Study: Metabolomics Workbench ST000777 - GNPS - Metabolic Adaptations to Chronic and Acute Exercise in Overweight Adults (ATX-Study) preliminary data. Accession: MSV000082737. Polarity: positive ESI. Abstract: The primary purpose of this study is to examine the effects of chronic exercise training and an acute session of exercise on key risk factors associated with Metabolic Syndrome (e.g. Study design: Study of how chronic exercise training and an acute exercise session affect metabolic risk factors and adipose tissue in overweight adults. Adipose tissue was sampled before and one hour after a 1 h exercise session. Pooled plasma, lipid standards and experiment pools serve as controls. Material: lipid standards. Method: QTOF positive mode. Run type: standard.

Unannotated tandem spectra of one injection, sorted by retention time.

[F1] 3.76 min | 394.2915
strong (>30%): 394.2971 271.9710 229.9290 151.0259 150.0280 149.0216
medium (5-30%): 377.3479 273.9434 213.9348 100.1108

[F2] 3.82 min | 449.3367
strong (>30%): 449.3378 59.0629
weak (<5%): 329.0112 310.9174

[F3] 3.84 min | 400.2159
strong (>30%): 383.2771 271.1503
medium (5-30%): 400.2196 339.9847 88.1121

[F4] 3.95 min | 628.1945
strong (>30%): 628.1934 445.1172 371.0993 355.0689
medium (5-30%): 429.0865 341.0167 297.0836 281.0502 266.9969 223.0622

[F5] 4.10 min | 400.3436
strong (>30%): 383.2792 271.1527 88.1126
medium (5-30%): 400.3457 339.9799 327.2047 165.0887 133.0849 121.0651
weak (<5%): 177.1202

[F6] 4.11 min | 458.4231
strong (>30%): 398.3033 88.1144
medium (5-30%): 441.2899 423.2723 413.2610 398.2772 398.0700 329.1581 315.1786
weak (<5%): 286.1767

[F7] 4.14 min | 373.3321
strong (>30%): 356.2017 356.1182 355.3211 311.2907 271.9413
medium (5-30%): 373.3327 328.2000 313.0163 312.9951 294.8746

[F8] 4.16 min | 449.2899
strong (>30%): 449.2928 59.0631
medium (5-30%): 389.0221 388.9680 371.0060 350.3350 344.9783
weak (<5%): 404.9781 326.9266 282.9092

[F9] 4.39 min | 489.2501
strong (>30%): 489.2487 428.9386 317.1019
medium (5-30%): 472.3440 472.3225 426.9692 384.9175 332.8562 220.8851 204.9822

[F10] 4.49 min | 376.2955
strong (>30%): 376.2921 256.9665 255.9627
medium (5-30%): 316.0214 88.1113
weak (<5%): 257.9725

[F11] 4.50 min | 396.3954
strong (>30%): 396.3996 59.0636
medium (5-30%): 295.2190 266.1854
weak (<5%): 338.3467 185.1553 88.1092

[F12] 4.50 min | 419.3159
strong (>30%): 275.1681 252.9386
medium (5-30%): 71.0875

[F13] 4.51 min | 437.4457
strong (>30%): 437.4481 392.2912 100.1132
medium (5-30%): 377.2958 350.2228 256.9663 149.0297 149.0213 88.1143 83.0875

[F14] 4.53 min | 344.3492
strong (>30%): 344.3509 327.0793 327.0082
medium (5-30%): 327.2123 251.0034 215.0238 174.9917 153.0660 152.0623 98.9849

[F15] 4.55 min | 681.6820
strong (>30%): 344.3480
medium (5-30%): 681.6835 664.4447 608.3787

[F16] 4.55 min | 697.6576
strong (>30%): 360.3235
medium (5-30%): 697.6531

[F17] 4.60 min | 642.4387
strong (>30%): 642.4366 625.4072 505.3543 487.3369 385.2943
medium (5-30%): 239.2361 105.0718

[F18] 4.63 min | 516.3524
strong (>30%): 516.3523 471.3256
medium (5-30%): 446.9940 359.2052
weak (<5%): 277.2139 165.0921 147.0774 133.0798 121.0598

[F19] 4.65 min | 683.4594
strong (>30%): 623.3185 563.2768 519.2646 413.2758 59.0623
medium (5-30%): 623.2945 545.3052

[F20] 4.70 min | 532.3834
strong (>30%): 532.3820
medium (5-30%): 515.3574
weak (<5%): 233.1857

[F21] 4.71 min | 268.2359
strong (>30%): 223.1184 195.1243 195.0952 143.1559 126.0915 108.0803
medium (5-30%): 207.9163 152.1085 143.1513 73.0329

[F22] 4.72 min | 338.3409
strong (>30%): 338.3444
medium (5-30%): 303.3020 100.1140
weak (<5%): 321.3087 296.1935 255.1499 195.0794 125.0941 69.0716 55.0587

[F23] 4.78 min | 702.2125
strong (>30%): 702.2137 445.1205 429.0897 371.1005 355.0698
medium (5-30%): 667.1719 341.0179 281.0514 266.9994 223.0627

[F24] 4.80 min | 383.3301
strong (>30%): 383.3320
medium (5-30%): 338.9999 322.9809 278.9872 278.9667 262.9120 256.9615 172.9803 130.9308 88.1125

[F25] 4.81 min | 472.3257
strong (>30%): 472.3253 315.1766
medium (5-30%): 427.3045
weak (<5%): 343.1788 209.1148 73.0286

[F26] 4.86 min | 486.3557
strong (>30%): 486.3499
medium (5-30%): 426.0524 347.8509 321.9995 321.8818 260.0074
weak (<5%): 88.1122

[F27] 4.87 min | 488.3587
strong (>30%): 488.3625 471.3379
medium (5-30%): 471.3177 359.2038 327.2492 177.1183
weak (<5%): 209.1216 165.0915 133.0882

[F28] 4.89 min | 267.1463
strong (>30%): 225.1254 211.1064 208.8204 204.9430 184.1775 146.9838 146.9128 98.9857 89.0614
medium (5-30%): 72.9490

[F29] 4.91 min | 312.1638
strong (>30%): 312.1651 295.1348 183.1049 73.0300
medium (5-30%): 295.2102 270.1603 267.1479 239.1517 239.1307 133.0901

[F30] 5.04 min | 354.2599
strong (>30%): 354.2644 88.1129
medium (5-30%): 319.2203 252.1718
weak (<5%): 247.9035 84.0811 57.0730

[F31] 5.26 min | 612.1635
strong (>30%): 612.1631 595.1343 355.0706 297.0840 281.0496
medium (5-30%): 551.8460 549.9246 299.0687 223.0629 207.0243

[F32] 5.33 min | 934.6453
strong (>30%): 934.6402
medium (5-30%): 749.4515 749.4169 731.4232 693.3876 693.3612 637.2949 527.2944
weak (<5%): 637.2734 415.1760

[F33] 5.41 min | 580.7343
strong (>30%): 88.1129
medium (5-30%): 578.6725 563.5831 254.2647 89.1180
weak (<5%): 545.4998 95.0877

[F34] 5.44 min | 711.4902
strong (>30%): 711.4921
weak (<5%): 59.0656

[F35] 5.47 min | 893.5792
strong (>30%): 876.5636 616.5294 615.5290 614.5254
medium (5-30%): 893.5742 876.5349 875.5521 613.5112
weak (<5%): 613.5346 329.2979

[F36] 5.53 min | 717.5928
strong (>30%): 717.5988 184.0741
weak (<5%): 610.2824

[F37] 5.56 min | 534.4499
strong (>30%): 534.4483 88.1138
medium (5-30%): 474.2850 439.1330 413.9105 397.0348 369.0123

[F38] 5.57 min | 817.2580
strong (>30%): 817.2693
weak (<5%): 757.0698 59.0620

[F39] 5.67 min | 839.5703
strong (>30%): 579.5366
medium (5-30%): 822.5471 449.3677

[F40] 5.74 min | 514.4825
strong (>30%): 514.4888 413.2793 88.1131
medium (5-30%): 497.3210 413.2588

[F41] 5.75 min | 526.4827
strong (>30%): 526.4828 100.1125
medium (5-30%): 89.0623 83.0849
weak (<5%): 136.0482

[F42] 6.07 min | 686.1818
strong (>30%): 686.1843 371.1010 355.0674
medium (5-30%): 373.0769 297.0811 281.0500 267.0001 223.0642
weak (<5%): 429.0989 207.0316

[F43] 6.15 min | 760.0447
strong (>30%): 579.5251
medium (5-30%): 579.5577 534.5227 516.5031 253.2518 184.0730

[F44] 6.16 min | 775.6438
strong (>30%): 717.5853
medium (5-30%): 775.6395 184.0722

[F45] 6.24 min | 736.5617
strong (>30%): 736.5632
medium (5-30%): 611.2740 579.5319 516.5153 391.2838
weak (<5%): 579.5630 534.5265 467.3809 383.2375 329.0192

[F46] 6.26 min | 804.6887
strong (>30%): 717.5908 414.2697 413.2665
medium (5-30%): 184.0715

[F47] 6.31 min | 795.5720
strong (>30%): 795.5722 579.5341
medium (5-30%): 778.5647 262.0504
weak (<5%): 198.9758

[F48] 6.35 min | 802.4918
strong (>30%): 802.4943 715.4591
medium (5-30%): 532.2351 445.2014
weak (<5%): 223.9711 222.0157

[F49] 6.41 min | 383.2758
strong (>30%): 383.2705 338.9962 322.9891
medium (5-30%): 278.9682 172.9795 154.9301 88.1144

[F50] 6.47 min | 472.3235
strong (>30%): 472.3203
medium (5-30%): 427.3136 315.1841 165.0832
weak (<5%): 133.0913

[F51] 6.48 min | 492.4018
strong (>30%): 492.4069 102.1290
medium (5-30%): 475.2942 419.2414 363.1736 307.1205 307.0975 101.1172 60.0843
weak (<5%): 88.1127

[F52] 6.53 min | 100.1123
strong (>30%): 100.1143 83.0871 55.0573
medium (5-30%): 53.0423

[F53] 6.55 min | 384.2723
strong (>30%): 384.2728
medium (5-30%): 323.9921 288.9341 255.1217 227.1302 165.0893 121.0667
weak (<5%): 340.0064

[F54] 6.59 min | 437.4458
strong (>30%): 392.2893 256.9612 149.0253 88.1139
medium (5-30%): 437.4489 392.2743 317.0320 113.1319

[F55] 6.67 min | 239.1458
strong (>30%): 197.1260 163.0731 110.0227
medium (5-30%): 105.0348 80.9502

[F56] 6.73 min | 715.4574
strong (>30%): 715.4607
medium (5-30%): 579.5212 445.1994
weak (<5%): 463.2090

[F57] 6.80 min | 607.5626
strong (>30%): 607.5633
medium (5-30%): 551.3295 217.1070
weak (<5%): 263.2784

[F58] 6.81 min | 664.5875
strong (>30%): 647.4432 563.4034 102.1330 88.1125

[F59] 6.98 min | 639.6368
strong (>30%): 639.6409
medium (5-30%): 552.5346 534.5283 264.2708 88.1129

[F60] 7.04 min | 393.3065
strong (>30%): 151.0269 150.0273 149.0229
medium (5-30%): 331.9452 297.9193 281.1581 280.1577 272.9400 168.0415 167.0325
